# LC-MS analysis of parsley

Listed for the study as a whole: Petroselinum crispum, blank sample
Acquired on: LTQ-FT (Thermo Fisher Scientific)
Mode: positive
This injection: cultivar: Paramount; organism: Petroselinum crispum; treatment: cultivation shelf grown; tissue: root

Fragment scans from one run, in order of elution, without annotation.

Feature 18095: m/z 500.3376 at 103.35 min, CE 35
	158.971 (60)
	183.128 (56)
	196.248 (47)
	211.156 (47)
	215.168 (55)
	229.136 (455)
	247.276 (49)
	253.193 (75)
	305.299 (1000)
	311.176 (53)
	349.365 (50)
	363.290 (77)
	372.313 (51)
	423.312 (302)
	437.210 (57)
	440.415 (73)
	441.709 (106)
	443.450 (97)
	450.889 (56)
	454.432 (92)
	455.221 (336)
	456.421 (72)
	458.962 (61)
	469.261 (72)
	471.357 (74)
	481.482 (302)
	482.317 (263)
	483.217 (58)

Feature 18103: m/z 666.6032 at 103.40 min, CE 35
	307.173 (61)
	405.399 (106)
	412.905 (129)
	442.385 (174)
	451.394 (88)
	456.460 (72)
	480.388 (124)
	484.158 (104)
	492.540 (134)
	493.166 (300)
	497.384 (389)
	513.682 (183)
	518.905 (112)
	520.543 (215)
	524.186 (408)
	538.691 (292)
	549.097 (229)
	554.534 (160)
	590.584 (136)
	607.514 (238)
	608.521 (63)
	610.693 (174)
	617.587 (149)
	620.483 (167)
	630.527 (138)
	648.322 (1000)
	648.928 (457)
	649.654 (165)

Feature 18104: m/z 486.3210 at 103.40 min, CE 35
	158.983 (40)
	201.108 (19)
	211.228 (30)
	227.207 (21)
	229.140 (493)
	247.215 (26)
	271.134 (20)
	285.170 (78)
	303.269 (34)
	329.309 (24)
	357.320 (21)
	387.352 (26)
	395.229 (24)
	397.203 (18)
	421.247 (25)
	422.461 (120)
	423.343 (256)
	429.492 (23)
	437.461 (70)
	439.527 (19)
	440.447 (26)
	441.431 (49)
	442.471 (22)
	443.373 (28)
	455.240 (1000)
	457.550 (45)
	467.406 (95)
	468.469 (72)

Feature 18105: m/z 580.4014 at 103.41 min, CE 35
	243.198 (102)
	245.154 (152)
	269.034 (102)
	282.310 (201)
	323.343 (239)
	324.372 (109)
	325.309 (105)
	386.413 (104)
	400.702 (143)
	405.358 (190)
	427.223 (106)
	447.443 (155)
	449.522 (155)
	461.113 (109)
	465.459 (118)
	479.498 (268)
	491.588 (157)
	502.062 (118)
	502.904 (129)
	519.431 (414)
	520.409 (295)
	521.393 (197)
	522.461 (252)
	537.650 (120)
	543.871 (166)
	544.515 (144)
	561.543 (1000)
	562.622 (924)

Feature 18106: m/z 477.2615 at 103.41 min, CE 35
	251.157 (40)
	279.147 (44)
	293.123 (50)
	313.250 (186)
	325.236 (161)
	377.396 (16)
	401.408 (12)
	403.309 (11)
	415.380 (20)
	417.099 (27)
	419.484 (35)
	427.315 (12)
	431.479 (18)
	433.374 (33)
	441.354 (13)
	445.298 (1000)
	446.433 (18)
	447.379 (12)
	449.446 (49)
	459.383 (60)

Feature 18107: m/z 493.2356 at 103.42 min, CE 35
	295.207 (129)
	309.111 (314)
	311.163 (72)
	341.189 (1000)
	344.965 (85)
	349.197 (91)
	353.016 (64)
	354.334 (64)
	362.200 (76)
	365.368 (65)
	377.326 (61)
	379.184 (62)
	391.381 (61)
	393.405 (66)
	394.361 (64)
	405.042 (102)
	419.330 (215)
	432.341 (139)
	433.239 (249)
	434.407 (292)
	435.330 (362)
	447.435 (130)
	449.108 (106)
	456.797 (133)
	461.334 (737)
	474.465 (492)
	475.414 (701)
	476.509 (208)

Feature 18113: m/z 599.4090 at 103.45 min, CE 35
	185.097 (53)
	197.139 (55)
	209.205 (74)
	221.145 (322)
	233.218 (91)
	237.292 (57)
	251.152 (50)
	263.156 (52)
	281.274 (56)
	299.273 (69)
	349.414 (56)
	371.291 (49)
	377.284 (139)
	391.392 (119)
	415.257 (55)
	419.354 (71)
	427.234 (71)
	429.475 (53)
	441.414 (146)
	493.419 (75)
	507.391 (1000)
	508.477 (192)
	543.422 (68)
	545.601 (52)
	563.525 (159)
	564.575 (52)
	581.488 (956)
	582.549 (412)

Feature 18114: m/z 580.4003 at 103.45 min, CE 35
	280.103 (78)
	281.258 (104)
	282.216 (137)
	303.154 (83)
	353.168 (98)
	379.221 (100)
	380.347 (78)
	382.664 (166)
	401.455 (87)
	408.983 (135)
	426.693 (75)
	477.369 (179)
	491.566 (145)
	492.371 (138)
	495.556 (199)
	506.439 (181)
	516.598 (85)
	519.436 (169)
	520.767 (228)
	521.622 (251)
	522.553 (165)
	533.761 (228)
	535.602 (78)
	536.756 (189)
	538.243 (82)
	548.560 (79)
	561.557 (1000)
	562.721 (848)

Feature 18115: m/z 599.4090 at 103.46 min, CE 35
	215.247 (52)
	273.057 (56)
	321.260 (53)
	356.405 (167)
	359.297 (51)
	371.262 (285)
	373.190 (99)
	390.730 (63)
	413.136 (61)
	441.393 (78)
	463.431 (84)
	470.557 (63)
	487.464 (52)
	499.551 (89)
	507.419 (130)
	513.273 (72)
	538.661 (62)
	539.466 (60)
	541.414 (115)
	549.304 (175)
	552.367 (51)
	563.332 (53)
	567.272 (103)
	569.461 (64)
	571.596 (70)
	580.555 (745)
	581.599 (1000)
	582.574 (73)

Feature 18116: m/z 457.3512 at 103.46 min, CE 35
	212.158 (50)
	229.154 (70)
	230.137 (146)
	261.135 (1000)
	262.251 (90)
	267.134 (43)
	285.274 (48)
	286.297 (71)
	295.257 (53)
	297.247 (57)
	309.207 (40)
	311.170 (59)
	327.160 (122)
	341.235 (64)
	367.049 (41)
	369.288 (66)
	383.291 (89)
	393.359 (49)
	397.416 (52)
	407.316 (134)
	408.432 (47)
	411.403 (89)
	421.322 (67)
	424.406 (469)
	425.340 (305)
	429.319 (52)
	438.439 (204)
	439.468 (319)

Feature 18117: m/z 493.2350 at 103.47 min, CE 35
	295.012 (164)
	307.359 (101)
	309.113 (85)
	321.289 (99)
	323.312 (165)
	341.201 (495)
	349.291 (125)
	353.241 (80)
	379.033 (108)
	387.209 (99)
	391.453 (115)
	392.426 (80)
	394.363 (162)
	401.456 (111)
	405.310 (221)
	419.490 (338)
	431.087 (220)
	431.759 (80)
	432.441 (121)
	433.276 (362)
	434.377 (230)
	435.297 (396)
	436.255 (127)
	447.445 (163)
	461.231 (524)
	474.535 (1000)
	475.458 (658)
	476.388 (262)

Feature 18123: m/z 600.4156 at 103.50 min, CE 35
	207.253 (52)
	209.104 (79)
	221.187 (190)
	233.178 (42)
	237.128 (61)
	273.158 (50)
	281.242 (65)
	286.280 (43)
	287.228 (57)
	299.255 (74)
	307.138 (40)
	352.388 (199)
	364.360 (60)
	365.255 (58)
	373.306 (49)
	377.419 (83)
	391.460 (78)
	431.467 (47)
	441.282 (70)
	493.514 (47)
	507.431 (1000)
	508.432 (279)
	520.468 (177)
	525.525 (41)
	563.479 (75)
	564.474 (46)
	581.456 (649)
	582.532 (286)

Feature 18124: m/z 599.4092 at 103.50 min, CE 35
	197.166 (33)
	203.153 (35)
	207.243 (47)
	209.015 (53)
	221.146 (158)
	223.186 (37)
	233.194 (49)
	235.234 (37)
	281.206 (54)
	299.297 (56)
	307.332 (32)
	359.327 (56)
	365.403 (34)
	371.278 (45)
	377.327 (60)
	391.416 (47)
	415.295 (46)
	417.362 (32)
	441.403 (59)
	489.596 (43)
	493.449 (54)
	507.424 (1000)
	525.481 (37)
	549.308 (55)
	563.565 (106)
	567.373 (43)
	580.761 (122)
	581.502 (664)

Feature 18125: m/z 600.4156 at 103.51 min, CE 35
	221.104 (270)
	222.164 (113)
	237.141 (203)
	248.245 (79)
	281.271 (97)
	286.196 (183)
	299.356 (118)
	325.177 (153)
	352.286 (454)
	353.339 (107)
	364.355 (74)
	365.240 (88)
	377.437 (96)
	378.374 (83)
	379.297 (81)
	391.441 (75)
	463.409 (71)
	490.455 (88)
	507.375 (265)
	508.395 (1000)
	509.597 (190)
	520.344 (684)
	521.404 (85)
	543.448 (130)
	564.536 (124)
	565.576 (70)
	582.527 (813)
	583.541 (484)

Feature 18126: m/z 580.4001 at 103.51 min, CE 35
	241.258 (65)
	243.129 (66)
	299.275 (71)
	323.375 (297)
	327.301 (76)
	354.381 (70)
	356.226 (66)
	428.092 (75)
	435.461 (98)
	437.154 (62)
	449.300 (107)
	452.428 (64)
	453.349 (104)
	472.464 (84)
	501.431 (84)
	506.358 (65)
	517.577 (61)
	518.310 (61)
	519.508 (135)
	521.578 (266)
	533.503 (69)
	537.090 (193)
	540.233 (67)
	545.753 (69)
	561.600 (1000)
	562.485 (568)
	563.523 (106)
	565.668 (72)

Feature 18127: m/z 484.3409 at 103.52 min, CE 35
	389.331 (13)
	393.350 (100)
	421.213 (1000)
	452.111 (10)
	466.400 (21)

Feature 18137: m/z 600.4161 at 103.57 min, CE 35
	207.099 (37)
	209.207 (54)
	221.199 (189)
	223.187 (47)
	233.171 (38)
	235.210 (35)
	237.183 (59)
	247.147 (41)
	259.154 (34)
	281.250 (45)
	299.263 (46)
	352.327 (150)
	359.360 (44)
	364.415 (54)
	377.306 (79)
	391.222 (88)
	401.374 (51)
	415.468 (35)
	441.427 (73)
	489.446 (37)
	493.500 (41)
	507.416 (1000)
	508.543 (232)
	520.458 (128)
	525.401 (39)
	563.471 (87)
	581.470 (426)
	582.510 (246)

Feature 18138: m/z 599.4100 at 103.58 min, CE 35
	207.134 (33)
	209.127 (50)
	221.188 (175)
	225.178 (29)
	233.158 (61)
	247.264 (26)
	249.142 (25)
	261.169 (25)
	281.338 (56)
	287.354 (27)
	289.161 (27)
	291.169 (24)
	299.274 (41)
	351.386 (26)
	359.354 (33)
	364.320 (27)
	373.339 (31)
	377.339 (70)
	391.318 (61)
	401.300 (24)
	415.447 (33)
	419.353 (32)
	441.433 (64)
	489.528 (37)
	493.389 (37)
	507.448 (1000)
	563.520 (94)
	581.450 (453)

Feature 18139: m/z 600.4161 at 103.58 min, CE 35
	221.179 (288)
	222.100 (90)
	237.267 (188)
	247.179 (63)
	248.228 (79)
	274.192 (71)
	286.251 (63)
	299.282 (81)
	303.237 (62)
	325.275 (161)
	352.309 (470)
	353.293 (76)
	365.362 (95)
	374.358 (63)
	378.427 (91)
	391.356 (58)
	392.429 (81)
	442.388 (73)
	454.534 (71)
	463.484 (115)
	490.575 (102)
	507.424 (240)
	508.481 (1000)
	509.484 (115)
	520.392 (583)
	564.606 (177)
	582.517 (998)
	583.544 (246)

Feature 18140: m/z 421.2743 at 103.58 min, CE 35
	235.060 (60)
	237.232 (75)
	245.187 (37)
	249.148 (56)
	263.224 (132)
	267.232 (38)
	269.185 (399)
	273.194 (45)
	277.129 (64)
	287.268 (42)
	291.221 (88)
	295.012 (50)
	305.288 (53)
	307.232 (46)
	319.289 (35)
	333.256 (57)
	343.296 (53)
	347.352 (68)
	361.318 (255)
	363.307 (75)
	365.339 (51)
	371.282 (160)
	375.326 (34)
	379.396 (33)
	389.297 (1000)
	393.363 (731)
	402.335 (49)
	403.332 (213)

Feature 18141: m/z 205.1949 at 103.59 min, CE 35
	80.990 (33)
	93.048 (13)
	95.010 (169)
	97.027 (14)
	107.074 (43)
	108.974 (216)
	111.063 (18)
	121.057 (142)
	123.103 (84)
	135.050 (355)
	149.062 (1000)
	163.075 (91)
	177.013 (16)
	187.105 (12)

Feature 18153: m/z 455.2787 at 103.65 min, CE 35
	159.152 (34)
	161.176 (16)
	183.126 (25)
	187.162 (13)
	201.072 (23)
	211.098 (48)
	225.140 (18)
	227.106 (48)
	229.117 (337)
	247.139 (11)
	253.240 (36)
	257.211 (58)
	269.258 (12)
	285.161 (231)
	303.277 (16)
	305.334 (15)
	323.188 (33)
	380.220 (66)
	381.201 (38)
	395.404 (19)
	405.373 (18)
	409.328 (10)
	422.291 (1000)
	423.303 (446)
	424.258 (13)
	436.462 (32)
	437.290 (157)

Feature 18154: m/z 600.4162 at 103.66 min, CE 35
	221.128 (219)
	222.167 (78)
	237.145 (106)
	274.230 (76)
	286.158 (64)
	299.276 (98)
	311.198 (59)
	352.390 (361)
	353.362 (68)
	365.305 (109)
	374.371 (59)
	377.260 (67)
	378.377 (107)
	388.390 (67)
	392.337 (67)
	441.475 (67)
	454.444 (66)
	507.405 (251)
	508.465 (945)
	509.524 (102)
	520.357 (433)
	541.584 (63)
	543.615 (87)
	564.526 (109)
	567.375 (77)
	582.479 (1000)
	583.499 (265)
	585.498 (65)

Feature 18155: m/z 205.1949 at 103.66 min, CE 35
	81.032 (37)
	93.095 (14)
	95.004 (178)
	97.106 (15)
	107.051 (56)
	109.066 (237)
	111.105 (13)
	121.048 (131)
	123.144 (104)
	135.050 (343)
	137.155 (12)
	149.101 (1000)
	163.139 (99)
	177.169 (12)

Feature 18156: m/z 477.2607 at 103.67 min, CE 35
	221.222 (103)
	249.204 (84)
	251.117 (484)
	269.247 (63)
	271.112 (97)
	275.186 (102)
	279.149 (1000)
	313.206 (70)
	325.229 (803)
	345.246 (108)
	363.347 (75)
	387.349 (72)
	389.293 (62)
	401.406 (148)
	403.187 (78)
	415.396 (238)
	416.352 (56)
	417.370 (121)
	419.276 (185)
	427.324 (137)
	431.343 (281)
	433.353 (525)
	445.383 (775)
	446.420 (129)
	447.393 (160)
	449.450 (631)
	458.775 (296)
	459.420 (822)

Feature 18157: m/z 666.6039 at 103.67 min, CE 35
	293.169 (186)
	319.334 (105)
	350.029 (142)
	393.153 (166)
	397.422 (152)
	405.791 (64)
	425.478 (68)
	426.312 (91)
	447.420 (127)
	451.509 (63)
	479.652 (171)
	513.389 (87)
	565.519 (160)
	573.730 (105)
	576.016 (92)
	579.557 (143)
	581.492 (158)
	584.106 (178)
	595.572 (98)
	597.560 (82)
	607.442 (605)
	608.538 (283)
	610.457 (86)
	623.768 (130)
	625.445 (98)
	626.106 (120)
	649.511 (1000)
	650.577 (248)

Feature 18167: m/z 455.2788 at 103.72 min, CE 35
	153.035 (17)
	159.129 (44)
	161.042 (23)
	183.111 (35)
	187.099 (16)
	193.084 (15)
	201.197 (40)
	209.126 (15)
	211.158 (68)
	225.249 (25)
	227.114 (58)
	229.057 (496)
	253.136 (48)
	257.220 (103)
	267.114 (24)
	285.124 (359)
	295.281 (13)
	303.108 (34)
	305.236 (23)
	323.230 (45)
	380.296 (66)
	381.274 (44)
	395.348 (39)
	405.377 (30)
	422.287 (1000)
	423.301 (478)
	424.244 (14)
	437.238 (263)

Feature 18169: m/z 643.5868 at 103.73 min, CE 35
	236.164 (121)
	310.379 (112)
	357.190 (136)
	377.424 (112)
	409.182 (109)
	427.367 (118)
	439.307 (110)
	471.352 (189)
	477.018 (114)
	481.470 (144)
	555.377 (280)
	569.556 (211)
	580.845 (104)
	583.544 (146)
	584.615 (131)
	585.656 (531)
	586.531 (215)
	597.245 (141)
	598.739 (232)
	599.660 (510)
	601.554 (120)
	611.570 (186)
	613.436 (176)
	615.584 (107)
	616.754 (99)
	624.849 (941)
	625.591 (1000)
	626.670 (469)

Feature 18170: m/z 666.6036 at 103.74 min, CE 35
	253.015 (150)
	311.327 (183)
	313.279 (80)
	321.309 (143)
	351.237 (92)
	373.141 (137)
	434.446 (94)
	440.489 (85)
	492.879 (115)
	537.701 (89)
	540.532 (87)
	555.398 (95)
	561.875 (101)
	565.505 (172)
	579.103 (77)
	580.501 (145)
	606.846 (188)
	607.638 (526)
	611.405 (232)
	621.519 (101)
	622.478 (62)
	623.485 (163)
	625.603 (229)
	632.650 (127)
	635.018 (155)
	642.873 (219)
	649.728 (1000)
	650.561 (166)

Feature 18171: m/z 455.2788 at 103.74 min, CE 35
	159.114 (75)
	183.048 (48)
	187.185 (43)
	201.205 (50)
	211.065 (146)
	225.174 (38)
	227.154 (70)
	229.011 (720)
	230.161 (231)
	253.220 (121)
	257.246 (103)
	258.258 (43)
	261.201 (79)
	267.274 (55)
	285.124 (604)
	286.250 (195)
	295.177 (56)
	305.250 (55)
	323.175 (115)
	381.228 (73)
	382.243 (40)
	396.265 (39)
	405.337 (38)
	423.301 (1000)
	424.309 (273)
	425.393 (52)
	437.293 (444)
	438.355 (271)

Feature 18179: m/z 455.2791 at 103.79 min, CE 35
	159.148 (53)
	161.111 (30)
	183.165 (39)
	193.049 (24)
	201.154 (43)
	209.156 (23)
	211.110 (108)
	225.067 (27)
	227.125 (63)
	229.206 (450)
	253.114 (63)
	257.233 (108)
	267.162 (22)
	285.162 (410)
	295.201 (28)
	303.133 (30)
	305.159 (36)
	323.231 (70)
	367.302 (33)
	380.260 (75)
	381.251 (58)
	395.372 (37)
	405.323 (41)
	419.423 (24)
	422.297 (1000)
	423.397 (466)
	436.498 (72)
	437.313 (305)

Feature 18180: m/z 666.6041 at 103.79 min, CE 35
	211.921 (156)
	297.337 (208)
	316.340 (132)
	319.132 (113)
	328.285 (81)
	377.390 (177)
	381.286 (227)
	425.740 (235)
	447.457 (162)
	496.949 (307)
	518.497 (117)
	521.480 (126)
	528.992 (286)
	540.568 (116)
	552.330 (172)
	554.405 (288)
	564.521 (89)
	581.960 (183)
	592.291 (248)
	607.605 (158)
	610.839 (344)
	620.657 (220)
	630.794 (104)
	636.275 (211)
	639.026 (261)
	647.833 (515)
	648.728 (1000)
	649.567 (335)

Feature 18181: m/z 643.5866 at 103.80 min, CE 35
	302.352 (75)
	331.191 (95)
	391.293 (103)
	433.293 (91)
	439.305 (73)
	441.129 (74)
	455.399 (86)
	469.336 (111)
	473.029 (176)
	483.317 (156)
	495.179 (152)
	529.422 (136)
	531.486 (162)
	541.552 (112)
	543.777 (99)
	555.547 (264)
	569.594 (136)
	583.453 (243)
	584.915 (227)
	585.606 (323)
	597.647 (268)
	599.500 (493)
	611.375 (135)
	615.784 (109)
	624.774 (558)
	625.615 (1000)
	626.487 (338)
	627.351 (118)

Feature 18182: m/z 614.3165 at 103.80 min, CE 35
	255.126 (101)
	295.361 (84)
	357.143 (88)
	409.322 (82)
	421.838 (89)
	425.425 (85)
	429.461 (149)
	430.302 (89)
	470.567 (81)
	472.433 (81)
	481.237 (90)
	485.404 (101)
	486.985 (111)
	525.548 (155)
	536.583 (109)
	539.436 (99)
	541.601 (79)
	551.521 (96)
	553.562 (154)
	555.606 (198)
	567.559 (170)
	569.046 (141)
	569.883 (103)
	578.661 (110)
	581.185 (87)
	583.455 (178)
	595.514 (1000)
	596.545 (482)

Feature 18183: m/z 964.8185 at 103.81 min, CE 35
	391.261 (137)
	447.139 (123)
	606.786 (154)
	608.583 (166)
	614.134 (145)
	625.746 (152)
	634.030 (149)
	637.502 (232)
	674.585 (126)
	694.135 (153)
	705.677 (152)
	762.827 (280)
	800.876 (273)
	802.371 (123)
	850.920 (134)
	862.573 (146)
	867.871 (130)
	877.066 (171)
	898.749 (168)
	906.127 (152)
	914.591 (155)
	918.842 (185)
	919.816 (256)
	921.855 (177)
	927.971 (192)
	928.651 (136)
	945.790 (663)
	946.818 (1000)

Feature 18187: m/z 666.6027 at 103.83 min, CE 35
	211.151 (91)
	373.363 (91)
	389.764 (252)
	403.089 (81)
	462.729 (110)
	463.431 (93)
	477.456 (141)
	484.545 (118)
	554.450 (285)
	566.666 (123)
	568.451 (92)
	573.281 (81)
	578.553 (79)
	590.368 (107)
	592.780 (485)
	594.912 (234)
	606.816 (171)
	608.914 (171)
	609.532 (324)
	610.593 (316)
	622.630 (467)
	624.334 (317)
	628.733 (82)
	630.266 (366)
	635.820 (101)
	647.713 (966)
	648.717 (1000)
	649.566 (706)

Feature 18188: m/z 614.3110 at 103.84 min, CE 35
	255.296 (156)
	276.968 (93)
	323.390 (97)
	327.091 (132)
	337.410 (95)
	363.195 (105)
	379.144 (116)
	391.267 (92)
	441.311 (126)
	445.244 (126)
	454.696 (112)
	459.216 (89)
	481.418 (91)
	483.568 (91)
	497.299 (206)
	499.787 (189)
	539.383 (92)
	541.529 (167)
	553.560 (237)
	555.473 (211)
	567.685 (539)
	568.579 (152)
	570.080 (249)
	577.461 (178)
	581.413 (162)
	585.326 (117)
	595.570 (1000)
	596.474 (762)

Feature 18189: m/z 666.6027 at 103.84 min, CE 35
	245.255 (157)
	367.449 (135)
	398.232 (206)
	407.022 (218)
	410.419 (116)
	415.216 (140)
	430.435 (238)
	435.246 (170)
	440.393 (130)
	446.888 (161)
	482.581 (124)
	484.570 (354)
	513.378 (241)
	523.751 (171)
	547.533 (262)
	567.847 (263)
	579.539 (208)
	605.726 (191)
	607.552 (238)
	609.238 (318)
	609.956 (463)
	613.306 (272)
	622.429 (156)
	624.591 (342)
	639.741 (530)
	648.323 (433)
	649.499 (1000)
	650.563 (173)

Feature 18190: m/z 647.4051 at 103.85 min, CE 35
	276.214 (31)
	318.281 (50)
	321.316 (50)
	388.386 (34)
	405.295 (1000)
	417.371 (84)
	423.311 (27)
	430.460 (59)
	431.412 (28)
	448.452 (47)
	466.486 (120)
	501.524 (91)
	514.529 (47)
	516.418 (24)
	533.462 (28)
	549.506 (45)
	551.480 (244)
	559.594 (53)
	560.577 (44)
	577.612 (178)
	586.593 (36)
	588.601 (46)
	589.554 (36)
	591.480 (112)
	601.571 (27)
	628.675 (139)
	629.620 (206)
	630.434 (84)

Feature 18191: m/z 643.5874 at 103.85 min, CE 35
	319.098 (188)
	331.263 (255)
	367.123 (211)
	381.197 (176)
	385.258 (202)
	435.317 (197)
	443.324 (203)
	451.240 (161)
	474.503 (222)
	497.361 (359)
	513.317 (221)
	527.458 (195)
	529.504 (168)
	531.409 (282)
	555.334 (396)
	567.248 (175)
	583.481 (504)
	585.022 (689)
	585.704 (285)
	598.089 (166)
	599.528 (445)
	600.679 (217)
	607.687 (253)
	611.196 (205)
	625.035 (812)
	625.703 (1000)
	626.646 (661)
	643.588 (470)

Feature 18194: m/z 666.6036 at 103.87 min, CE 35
	281.198 (182)
	345.235 (113)
	361.844 (186)
	378.307 (163)
	379.041 (250)
	386.333 (134)
	416.502 (176)
	473.350 (117)
	482.886 (130)
	485.562 (200)
	494.840 (126)
	508.417 (414)
	519.606 (105)
	528.599 (210)
	565.644 (379)
	578.647 (213)
	579.599 (105)
	591.466 (137)
	604.227 (427)
	607.098 (311)
	608.435 (142)
	610.475 (280)
	611.645 (336)
	621.397 (208)
	623.506 (164)
	647.566 (981)
	648.575 (1000)
	649.555 (386)

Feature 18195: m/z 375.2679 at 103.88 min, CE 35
	127.961 (156)
	129.099 (187)
	131.016 (340)
	143.033 (268)
	157.110 (159)
	159.081 (218)
	161.049 (167)
	169.136 (173)
	171.118 (264)
	185.142 (380)
	187.114 (425)
	195.108 (390)
	199.141 (189)
	213.175 (1000)
	231.126 (175)
	235.275 (192)
	239.197 (163)
	249.230 (195)
	263.229 (162)
	265.193 (172)
	277.203 (234)
	290.170 (293)
	291.302 (858)
	293.175 (178)
	295.311 (206)
	305.331 (299)
	319.288 (258)
	357.301 (715)

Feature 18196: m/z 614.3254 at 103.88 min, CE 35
	358.318 (114)
	381.298 (120)
	385.398 (154)
	427.363 (154)
	433.348 (145)
	441.428 (188)
	460.396 (168)
	469.773 (106)
	474.945 (202)
	521.380 (133)
	525.445 (106)
	539.294 (376)
	549.438 (128)
	551.661 (143)
	553.496 (141)
	555.375 (604)
	567.609 (557)
	569.028 (305)
	569.632 (220)
	570.828 (122)
	571.686 (119)
	577.583 (140)
	578.485 (160)
	580.919 (142)
	583.598 (264)
	585.671 (214)
	595.480 (1000)
	596.395 (407)

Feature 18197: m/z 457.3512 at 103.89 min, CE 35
	229.100 (101)
	230.196 (85)
	251.228 (97)
	253.159 (101)
	261.143 (1000)
	262.152 (73)
	267.199 (62)
	269.144 (58)
	285.244 (95)
	286.218 (107)
	315.385 (55)
	325.225 (115)
	327.270 (107)
	331.351 (83)
	369.104 (142)
	382.266 (68)
	383.297 (111)
	397.286 (64)
	399.340 (110)
	407.324 (144)
	411.344 (105)
	421.185 (63)
	423.713 (121)
	424.365 (667)
	425.336 (319)
	429.400 (96)
	438.317 (249)
	439.446 (516)

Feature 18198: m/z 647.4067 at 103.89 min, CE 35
	276.192 (32)
	318.139 (41)
	321.261 (57)
	388.300 (57)
	404.322 (57)
	405.327 (1000)
	417.405 (52)
	430.489 (38)
	431.450 (32)
	466.400 (80)
	501.536 (57)
	514.481 (35)
	533.595 (43)
	535.351 (41)
	549.403 (35)
	551.046 (44)
	551.653 (216)
	559.514 (39)
	560.446 (37)
	577.531 (141)
	586.663 (30)
	587.490 (33)
	589.598 (40)
	591.311 (91)
	601.541 (45)
	628.488 (103)
	629.574 (241)
	630.604 (51)

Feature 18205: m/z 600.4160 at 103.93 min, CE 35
	207.164 (47)
	209.084 (77)
	221.122 (162)
	233.160 (48)
	237.085 (52)
	272.989 (37)
	281.344 (77)
	285.284 (44)
	287.278 (37)
	299.308 (37)
	325.284 (47)
	341.422 (39)
	352.356 (109)
	364.417 (60)
	365.420 (49)
	373.305 (58)
	377.351 (49)
	391.331 (66)
	415.277 (49)
	441.407 (105)
	489.433 (36)
	493.539 (38)
	507.436 (1000)
	508.442 (310)
	520.406 (87)
	563.529 (88)
	581.481 (556)
	582.480 (248)

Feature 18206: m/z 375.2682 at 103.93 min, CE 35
	129.118 (149)
	131.040 (154)
	143.149 (165)
	144.910 (145)
	157.108 (155)
	159.108 (206)
	161.127 (165)
	168.961 (155)
	171.109 (323)
	185.155 (384)
	187.133 (310)
	195.180 (361)
	199.156 (137)
	213.177 (1000)
	215.116 (132)
	235.151 (173)
	239.178 (141)
	249.108 (144)
	265.217 (173)
	273.155 (145)
	277.176 (168)
	290.275 (195)
	291.280 (618)
	295.288 (238)
	305.282 (278)
	319.373 (208)
	347.376 (259)
	357.359 (572)

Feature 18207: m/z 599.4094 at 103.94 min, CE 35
	207.204 (36)
	209.074 (41)
	221.236 (105)
	223.130 (29)
	233.185 (35)
	237.220 (49)
	247.291 (26)
	261.007 (23)
	281.151 (56)
	285.285 (28)
	289.170 (23)
	299.251 (37)
	311.285 (22)
	364.337 (50)
	365.288 (24)
	373.407 (26)
	377.396 (82)
	391.377 (36)
	401.417 (28)
	415.358 (34)
	423.427 (24)
	441.355 (52)
	489.434 (43)
	493.398 (35)
	507.413 (1000)
	563.592 (64)
	580.735 (31)
	581.502 (393)

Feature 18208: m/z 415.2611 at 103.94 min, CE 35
	132.908 (62)
	145.100 (89)
	209.099 (251)
	212.751 (98)
	225.001 (61)
	249.250 (68)
	253.051 (91)
	255.210 (386)
	261.217 (989)
	266.975 (131)
	271.150 (101)
	277.297 (64)
	287.194 (60)
	291.103 (63)
	304.148 (83)
	327.158 (148)
	329.356 (98)
	331.220 (96)
	338.920 (150)
	351.362 (122)
	356.000 (90)
	365.263 (232)
	383.188 (276)
	386.364 (82)
	387.455 (118)
	391.117 (60)
	397.473 (1000)
	398.399 (109)

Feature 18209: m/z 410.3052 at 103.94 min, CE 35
	175.126 (53)
	197.171 (50)
	225.206 (80)
	243.259 (142)
	244.267 (79)
	251.219 (54)
	255.091 (63)
	268.317 (63)
	275.260 (452)
	276.323 (102)
	283.314 (106)
	284.199 (53)
	299.270 (106)
	300.232 (61)
	321.196 (57)
	322.356 (62)
	350.414 (101)
	351.255 (78)
	352.202 (116)
	366.076 (72)
	367.367 (52)
	373.330 (50)
	375.253 (547)
	378.326 (86)
	379.339 (61)
	382.313 (73)
	391.354 (1000)
	392.401 (651)

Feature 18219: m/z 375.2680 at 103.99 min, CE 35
	131.030 (177)
	143.075 (222)
	145.078 (152)
	157.171 (134)
	159.138 (188)
	161.124 (155)
	167.041 (112)
	169.113 (115)
	171.013 (313)
	185.067 (291)
	187.171 (322)
	195.189 (280)
	199.189 (116)
	213.084 (1000)
	235.224 (125)
	239.251 (134)
	249.157 (130)
	267.214 (126)
	277.332 (151)
	281.327 (110)
	290.285 (241)
	291.231 (541)
	295.320 (161)
	305.226 (225)
	319.227 (269)
	333.260 (154)
	347.250 (335)
	357.324 (576)
